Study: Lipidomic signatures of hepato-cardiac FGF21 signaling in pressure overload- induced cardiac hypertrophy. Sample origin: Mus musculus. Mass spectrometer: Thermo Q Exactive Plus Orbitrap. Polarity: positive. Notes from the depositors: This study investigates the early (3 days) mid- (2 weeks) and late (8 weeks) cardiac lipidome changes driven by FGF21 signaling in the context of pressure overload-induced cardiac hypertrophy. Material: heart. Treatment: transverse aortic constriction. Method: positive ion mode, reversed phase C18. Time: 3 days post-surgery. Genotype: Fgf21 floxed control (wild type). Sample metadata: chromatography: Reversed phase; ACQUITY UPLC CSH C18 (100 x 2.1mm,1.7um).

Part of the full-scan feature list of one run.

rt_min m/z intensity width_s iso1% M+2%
9.94 304.2113 6.6e4 34 - -
9.96 816.5515 5.8e5 11 54 11
9.96 812.5188 1.9e5 15 50 -
9.96 596.6090 9.7e4 78 - -
9.96 824.5577 9.5e4 18 51 -
9.96 165.1466 6.5e4 33 - -
9.96 195.1491 6.0e4 8 - -
9.97 832.5838 2.5e5 24 - -
9.97 655.4700 1.4e5 8 52 -
9.97 628.7829 1.3e5 13 105 -
9.97 740.5573 1.2e5 15 46 -
9.97 617.5138 9.3e4 9 45 -
9.97 838.5341 8.7e4 8 - -
9.97 943.1717 7.8e4 16 - -
9.99 639.4961 3.6e5 8 44 -
9.99 662.5719 2.9e5 11 - -
9.99 856.5819 2.6e5 17 52 -
9.99 676.5876 1.0e5 9 - -
9.99 471.8384 7.7e4 8 - -
9.99 337.2731 7.2e4 12 - -
10.01 814.5365 1.1e5 16 52 -
10.01 595.5885 8.6e4 21 - -
10.01 608.5249 6.6e4 13 - -
10.02 796.6215 8.3e5 22 51 -
10.02 186.0579 6.6e5 57 - -
10.02 164.1433 4.3e5 279 - -
10.02 828.5513 1.5e5 12 55 -
10.02 211.1933 8.5e4 12 - -
10.02 722.5105 7.3e4 24 - -
10.02 942.6701 6.3e4 12 - -
10.03 171.1854 1.1e6 256 - -
10.03 624.6401 3.5e5 66 46 -
10.03 225.2089 1.1e5 14 - -
10.03 1432.0070 9.1e4 10 77 -
10.03 330.2270 6.5e4 54 - -
10.04 772.5866 1.8e5 13 52 -
10.04 195.1225 1.7e5 19 - -
10.04 804.5911 9.4e4 20 - -
10.04 473.2644 9.0e4 17 - -
10.04 893.5602 6.1e4 8 - -
10.06 842.6036 4.2e5 12 52 12
10.06 716.5083 3.6e5 11 87 -
10.06 812.6597 1.7e5 12 54 -
10.06 478.0073 1.2e5 10 74 -
10.10 767.5764 1.6e5 15 - -
10.12 884.6134 2.0e5 11 60 -
10.12 788.5173 1.1e5 7 57 -
10.12 284.2063 6.5e4 17 - -
10.14 766.5366 8.3e5 10 46 -
10.14 848.5971 1.7e5 15 - -
10.14 920.6849 1.3e5 12 61 -
10.14 798.6283 1.1e5 24 - -
10.14 821.5272 6.4e4 4 - -
10.15 858.5976 5.5e5 11 56 16
10.15 714.5436 2.4e5 12 43 -
10.15 782.5102 9.9e4 10 - -
10.15 858.5775 8.2e4 16 59 -
10.17 846.6366 4.3e5 20 62 -
10.17 1488.0965 2.7e5 10 86 44
10.17 802.6437 2.2e5 11 52 -
10.17 195.1223 1.5e5 10 - -
10.17 845.6731 1.4e5 14 60 -
10.17 831.6587 1.4e5 13 - -
10.17 874.5715 8.8e4 27 - -
10.21 834.5835 9.6e5 12 58 -
10.21 894.6689 8.2e5 18 50 13
10.21 184.0731 7.5e5 10 - -
10.21 862.6128 6.5e5 16 53 -
10.21 603.5344 3.7e5 13 43 -
10.21 894.6460 1.2e5 14 - -
10.21 888.6468 9.8e4 14 80 -
10.21 793.6195 7.0e4 11 - -
10.21 318.2271 7.0e4 200 - -
10.21 237.1482 6.6e4 74 - -
10.24 775.5895 1.2e6 12 - -
10.24 790.6087 5.9e5 18 48 -
10.24 880.6522 1.3e5 15 59 -
10.24 732.6107 8.6e4 11 - -
10.24 329.0049 7.5e4 248 - -
10.26 797.6519 3.0e5 12 66 18
10.26 392.2907 1.8e5 9 - -
10.26 502.3735 7.4e4 133 - -
10.28 770.5727 1.2e6 12 39 -
10.28 184.0731 9.4e5 8 6 -
10.28 635.5396 8.9e5 10 46 12
10.28 877.6786 7.3e5 13 68 17
10.28 526.2925 7.2e5 9 29 -
10.28 508.2817 5.1e5 12 35 -
10.28 385.2728 2.1e5 10 - -
10.28 766.5776 1.6e5 20 - -
10.28 823.6403 1.6e5 14 - -
10.28 815.5182 1.4e5 15 - -
10.28 877.6575 9.8e4 11 - -
10.28 546.3999 9.3e4 112 - -
10.28 194.2635 8.9e4 7 - -
10.28 167.1066 7.3e4 176 - -
10.28 589.5667 6.7e4 73 - -
10.28 849.6479 6.5e4 7 - -
10.28 747.5055 6.5e4 16 97 -
10.29 225.1312 2.5e5 229 - -
10.29 210.1963 1.8e5 294 - -
10.29 493.3381 1.4e5 10 57 -
10.29 658.4525 1.3e5 10 - -
10.29 758.5427 1.3e5 11 - -
10.29 493.5892 1.1e5 9 - -
10.29 606.4203 1.0e5 21 - -
10.29 891.6947 8.5e4 7 - -
10.29 792.6161 6.9e4 20 - -
10.29 758.6248 6.4e4 8 - -
10.29 399.3464 6.2e4 30 - -
10.31 863.6622 1.3e6 13 58 21
10.31 870.6688 4.6e5 17 54 15
10.31 392.2920 2.1e5 5 - -
10.31 502.3159 1.8e5 83 43 -
10.31 829.6785 1.7e5 11 53 -
10.31 831.5734 8.0e4 23 - -
10.31 726.5439 7.4e4 14 - -
10.33 782.5680 1.2e6 12 53 -
10.33 814.5150 2.3e5 17 - -
10.33 639.6400 1.6e5 9 38 -
10.33 596.5723 1.3e5 10 - -
10.33 1496.1400 1.2e5 9 - -
10.33 580.4931 8.3e4 8 - -
10.33 416.2143 6.6e4 8 - -
10.33 348.2011 6.5e4 110 - -
10.35 552.5347 1.2e6 10 38 8
10.35 534.5241 7.8e5 9 35 9
10.35 638.6557 2.2e5 83 48 -
10.35 985.6698 1.8e5 10 129 -
10.35 832.6550 1.3e5 26 62 -
10.35 222.1123 1.1e5 232 - -
10.35 172.1524 7.8e4 322 - -
10.35 852.6567 7.5e4 12 - -
10.35 165.1467 6.1e4 165 - -
10.36 657.4497 2.3e5 14 121 -
10.36 824.5574 1.6e5 14 - -
10.36 986.6722 1.2e5 13 61 -
10.36 610.5878 1.1e5 9 - -
10.36 653.6550 1.1e5 8 - -
10.36 508.8970 9.0e4 13 - -
10.36 562.4021 7.0e4 8 - -
10.37 856.6528 9.4e4 15 - -
10.39 194.1175 5.1e5 234 - -
10.39 833.4773 1.0e5 24 52 -
10.39 574.5167 6.4e4 7 - -
10.41 770.6075 7.8e5 17 41 -
10.41 825.5599 8.6e4 15 - -
10.41 408.2590 7.6e4 217 - -
10.42 816.5890 8.8e4 33 - -
10.42 540.5350 8.0e4 16 - -
10.46 1087.7382 1.7e5 10 90 -
10.46 821.5266 1.3e5 24 - -
10.46 893.6756 8.4e4 10 - -
10.46 182.1651 7.9e4 235 - -
10.48 828.5516 4.3e5 11 51 -
10.48 584.5614 1.1e5 8 - -
10.48 1109.7201 8.2e4 8 63 -
10.48 1145.7917 6.9e4 7 - -
10.49 742.5735 1.8e5 18 42 -
10.49 195.1226 1.8e5 28 - -
10.49 772.6145 7.1e4 11 - -
10.51 820.5235 2.0e5 25 - -
10.52 1237.8150 1.5e5 11 67 29
10.52 749.6159 1.3e5 29 - -
10.52 850.5336 7.2e4 10 - -
10.52 882.6694 6.9e4 13 - -
10.52 827.6261 6.7e4 16 - -
10.53 595.5888 6.9e4 23 - -
10.53 1259.7966 6.6e4 7 68 -
10.55 804.6598 9.6e4 21 - -
10.57 847.6021 9.5e4 15 - -
10.57 842.6041 8.1e4 23 - -
10.58 742.6356 1.4e5 9 53 -
10.58 856.5826 1.3e5 47 55 -
10.58 728.6198 7.3e4 8 - -
10.60 700.5880 3.0e5 9 49 -
10.60 685.5511 1.3e5 7 49 -
10.60 714.6041 6.7e4 5 - -
10.61 663.4966 1.1e6 9 41 9
10.61 686.5725 7.9e5 11 47 10
10.61 679.4704 3.4e5 9 - -
10.61 846.5984 1.7e5 16 - -
10.61 313.2734 1.7e5 14 - -
10.61 766.5785 8.2e4 5 - -
10.61 778.0606 7.3e4 12 - -
10.61 641.5147 6.6e4 7 - -
10.61 793.6193 6.2e4 25 - -
10.66 768.5890 3.9e5 24 43 -
10.66 676.5283 3.2e5 12 40 -
10.69 850.6323 5.2e5 19 52 15
10.69 741.5557 3.5e5 9 39 24
10.69 768.6355 1.8e5 14 47 -
10.71 371.2805 1.4e5 10 52 -
10.71 660.5580 1.3e5 9 46 -
10.72 211.1934 1.3e5 44 - -
10.74 473.2645 1.3e5 70 - -
10.75 225.2090 1.9e5 43 - -
10.77 754.5757 3.1e5 11 45 -
10.82 800.5575 5.3e5 12 51 -
10.82 578.5511 2.0e5 10 43 -
10.82 195.1226 1.5e5 5 - -
10.82 822.5391 1.3e5 11 46 -
10.83 689.5122 7.1e5 12 43 -
10.83 705.4861 2.5e5 12 49 -
10.83 560.5404 1.0e5 9 52 -
10.85 460.2687 1.6e5 86 - -
10.85 246.2425 6.2e4 157 - -
10.86 726.6036 2.7e5 12 55 -
10.86 768.6510 1.1e5 10 48 -
10.86 804.5915 9.6e4 15 51 -
10.86 302.1958 9.4e4 218 - -
10.88 712.5879 6.1e5 12 51 13
10.88 711.5675 2.0e5 12 44 -
10.88 339.2889 9.5e4 18 - -
10.89 862.6144 6.4e4 8 - -
10.91 838.5334 3.0e5 15 52 -
10.91 881.6743 2.0e5 13 - -
10.92 832.5267 1.1e5 12 55 -
10.93 796.6216 1.4e6 23 - -
10.93 770.6062 7.8e5 21 48 -
10.93 798.6284 2.0e5 21 - -
10.93 746.5084 6.7e4 14 - -
10.94 195.1225 1.6e5 7 - -
10.94 895.6905 1.4e5 11 - -
10.94 882.6781 1.3e5 12 - -
10.96 352.2325 1.1e5 91 - -
10.96 851.4885 6.4e4 12 - -
10.96 733.5584 6.3e4 21 - -
10.96 474.3059 6.1e4 88 - -
10.98 797.6253 7.3e5 22 - -
10.98 780.5900 1.0e5 7 73 -
10.98 306.1906 8.0e4 123 - -
10.98 504.3528 6.2e4 84 - -
10.99 738.5865 9.1e4 10 54 -
10.99 857.6754 7.4e4 10 - -
10.99 830.6654 6.1e4 9 - -
11.00 724.5253 2.9e5 15 46 -
11.00 195.1225 1.4e5 5 - -
11.00 814.5352 8.8e4 34 - -
11.02 212.2119 2.5e5 332 - -
11.02 732.5546 1.5e5 22 - -
11.02 723.1758 9.3e4 18 119 -
11.02 748.5657 7.0e4 13 - -
11.02 374.2168 6.1e4 127 - -
11.05 350.2169 6.5e4 194 - -
11.06 723.8446 7.0e4 20 - -
11.07 542.8842 7.8e4 21 - -
11.09 822.6372 6.6e5 22 53 14
11.09 195.1225 1.4e5 4 - -
11.09 822.5992 1.2e5 15 - -
11.09 290.1957 6.9e4 226 - -
11.10 652.5515 7.4e5 10 43 10
11.10 796.5234 3.1e5 11 43 -
11.10 839.6627 1.8e5 9 59 -
11.12 853.6790 1.3e5 11 56 -
11.12 502.2928 6.5e4 11 - -
11.12 809.4771 6.2e4 9 - -
11.14 790.5143 7.9e4 10 - -
11.14 611.5397 7.5e4 13 - -
11.15 195.1224 1.4e5 4 - -
11.21 860.6139 3.4e5 18 51 -
11.23 184.0731 6.6e5 7 - -
11.23 888.6469 3.8e5 14 67 18
11.23 896.6846 3.0e5 13 59 18
11.23 805.5545 8.1e4 16 - -
11.24 797.5931 3.4e5 16 56 15
11.24 870.6688 7.5e4 15 - -
11.24 808.6389 6.3e4 14 - -
11.27 863.6169 3.6e5 15 34 -
11.27 712.2345 1.1e5 9 58 -
11.27 328.1963 9.9e4 234 - -
11.27 865.6781 9.8e4 14 66 -
11.27 879.6941 7.1e4 9 - -
11.28 800.5562 5.6e5 21 55 -
11.28 884.6134 3.0e5 18 55 20
11.28 804.5514 1.4e5 16 - -
11.28 804.6257 1.1e5 44 71 -
11.28 486.4067 9.1e4 9 - -
11.28 788.0950 7.5e4 11 - -
11.28 388.2115 7.4e4 208 - -
11.28 298.1856 6.5e4 165 - -
11.29 920.6842 3.0e5 12 62 19
11.29 817.6913 1.7e5 10 50 -
11.29 406.2432 6.7e4 83 - -
11.31 784.6285 9.8e4 15 - -
11.31 822.5386 9.2e4 20 - -
11.32 790.5742 3.8e5 20 48 22
11.32 782.1214 7.8e4 11 - -
11.32 182.1903 7.0e4 168 - -
11.36 804.5902 1.1e5 16 54 -
11.36 576.5714 1.0e5 18 - -
11.36 866.5972 9.1e4 22 - -
11.39 704.5595 2.2e5 21 42 -
11.39 849.6041 1.1e5 16 44 -
11.42 724.6092 1.4e5 16 48 -
11.42 794.6040 1.3e5 33 50 -
11.44 798.6369 8.1e4 30 - -
11.49 820.6536 5.1e5 20 47 12
11.49 634.5409 1.9e5 11 45 -
11.49 852.5701 9.6e4 14 40 -
11.49 870.5644 7.0e4 14 - -
11.50 662.5724 6.5e4 15 - -
11.51 639.4961 8.2e4 9 - -
11.53 820.5854 2.3e5 22 53 19
11.53 869.5600 1.6e5 15 - -
11.53 806.6369 7.0e4 21 - -
11.58 796.6069 1.1e5 9 50 -
11.59 865.6513 2.9e5 19 33 -
11.59 798.0910 6.9e4 13 - -
11.59 852.6704 6.2e4 6 64 -
11.60 768.5776 1.9e5 10 58 -
11.60 838.6543 1.1e5 9 67 -
11.60 786.5847 9.8e4 13 - -
11.62 195.1226 1.6e5 30 - -
11.64 772.5236 1.0e5 13 48 -
11.64 665.5117 8.2e4 14 46 -
11.64 688.5883 6.5e4 13 - -
11.64 677.4657 6.1e4 12 - -
11.66 750.5418 5.0e5 13 51 -
11.69 754.5755 9.8e5 14 49 13
11.69 833.6506 5.3e5 15 51 17
11.69 660.5563 4.0e5 15 50 -
11.71 758.6060 1.2e5 15 - -
11.71 573.0685 9.4e4 12 - -
11.71 815.6613 7.9e4 12 - -
11.73 758.5701 3.5e5 17 43 -
11.75 787.6447 3.3e5 14 - -
11.75 850.6311 2.9e5 16 59 -
11.75 572.3999 1.6e5 13 95 -
11.75 858.0957 1.5e5 11 96 -
11.75 195.1225 1.5e5 5 - -
11.75 922.7299 8.2e4 21 - -
11.75 849.6216 6.1e4 13 - -
11.76 787.6618 6.0e5 15 - -
11.76 742.6113 7.0e4 16 - -
11.76 186.1852 6.3e4 120 - -
11.79 195.1225 1.6e5 8 - -
11.79 1203.4228 7.2e4 10 - -
11.79 809.6173 7.1e4 12 - -
11.80 807.6330 1.0e6 17 54 13
11.80 786.6419 6.5e5 13 - -
11.80 832.6530 2.8e5 21 - -
11.80 823.6075 9.3e4 16 80 -
11.80 802.5714 6.8e4 20 - -
11.80 799.6063 6.5e4 14 89 -
11.80 1204.3993 6.2e4 10 137 -
11.82 780.5924 7.9e5 14 51 -
11.82 921.7255 1.6e5 21 - -
11.82 891.5387 8.6e4 29 - -
11.84 790.5739 8.0e5 14 56 15
11.84 826.5715 4.3e5 29 48 14
11.84 550.6282 3.4e5 16 46 -
11.86 809.1150 7.5e4 17 - -
11.87 826.6308 1.3e5 18 51 -
11.87 782.5978 1.1e5 14 - -
11.87 847.6548 1.0e5 19 - -
11.87 812.5554 9.2e4 16 - -
11.87 1240.3585 7.2e4 3 - -
11.88 811.0978 2.0e5 19 - -
11.88 879.5884 1.1e5 35 - -
11.88 868.5572 9.2e4 41 - -
11.90 1376.1410 7.5e4 7 75 -
11.91 564.1335 8.8e4 10 - -
11.92 895.5758 2.7e5 42 - -
11.92 878.5855 1.8e5 33 - -
11.92 734.6059 1.1e5 22 44 -
11.93 195.1225 1.5e5 5 - -
11.93 564.3841 1.3e5 11 - -
11.93 564.6353 1.0e5 14 - -
11.93 625.6243 8.3e4 10 - -
11.93 813.6041 8.0e4 23 - -
11.93 872.6859 7.9e4 21 58 -
11.93 872.5680 6.7e4 26 - -
11.95 548.5400 1.5e6 10 40 7
11.95 588.5324 4.2e5 11 41 -
11.95 714.6034 7.4e4 10 53 -
11.96 653.6556 2.3e5 10 42 -
11.96 667.6711 2.1e5 10 44 -
11.96 818.5656 2.0e5 13 49 -
11.98 686.5719 4.1e5 13 43 -
11.98 624.6038 3.0e5 10 37 -
11.98 610.5881 2.6e5 10 43 -
11.98 770.5705 2.0e5 14 47 -
11.98 846.6004 7.7e4 13 62 -
11.99 896.5794 1.4e5 36 - -
11.99 691.5273 8.5e4 11 - -
12.01 195.1226 1.5e5 8 - -
12.01 751.8431 1.3e5 15 133 -
12.05 842.5671 2.0e5 13 59 -
12.12 838.6325 8.2e5 20 - -
12.13 615.4966 3.8e5 10 41 -
12.13 631.4704 1.1e5 10 50 -
12.13 860.6144 7.7e4 19 51 -
12.15 610.5412 4.6e5 11 39 -
12.15 638.5724 7.0e4 13 - -
12.16 839.6358 4.2e5 20 - -
12.17 195.1227 1.4e5 11 - -
12.17 677.4665 6.5e4 12 - -
12.25 730.5756 5.7e5 15 46 11
12.25 864.6483 3.2e5 27 - -
